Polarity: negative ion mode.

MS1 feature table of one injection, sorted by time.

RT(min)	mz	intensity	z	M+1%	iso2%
17.18	1075.799	3.0e1	-	-	-
17.18	1017.796	2.9e1	-	-	-
17.18	1009.806	2.8e1	-	-	-
17.19	117.928	7.8e1	-	-	-
17.19	787.546	7.0e1	-	-	-
17.19	806.620	6.9e1	-	-	-
17.19	1000.790	6.6e1	-	-	-
17.19	113.929	6.4e1	-	-	-
17.19	800.598	5.9e1	-	-	-
17.19	1162.883	5.9e1	-	-	-
17.19	1115.835	5.2e1	-	-	-
17.19	725.534	5.1e1	1	61	-
17.19	1195.882	4.9e1	-	-	-
17.19	1087.804	4.3e1	-	-	-
17.19	1352.005	3.8e1	-	-	-
17.19	1242.906	3.0e1	-	-	-
17.20	900.675	6.7e1	-	-	-
17.20	801.587	5.1e1	-	-	-
17.20	977.742	4.8e1	-	-	-
17.20	1141.838	4.7e1	-	-	-
17.20	993.755	4.6e1	-	-	-
17.20	1146.843	4.6e1	-	-	-
17.20	1019.771	4.2e1	-	-	-
17.20	921.694	3.6e1	-	-	-
17.20	1185.858	2.2e1	-	-	-
17.20	1251.900	2.2e1	-	-	-
17.21	1131.834	7.3e1	-	-	-
17.21	1179.866	5.3e1	-	-	-
17.21	953.751	5.0e1	-	-	-
17.21	1066.794	4.5e1	-	-	-
17.21	1081.780	3.5e1	-	-	-
17.22	886.676	4.5e1	-	-	-
17.22	1253.896	3.9e1	-	-	-
17.22	1025.797	3.7e1	-	-	-
17.22	942.751	2.1e1	-	-	-
17.22	1046.806	1.7e1	-	-	-
17.23	801.606	5.4e1	-	-	-
17.23	144.927	5.2e1	-	-	-
17.23	1267.922	2.4e1	-	-	-
17.23	918.692	6.7e1	-	-	-
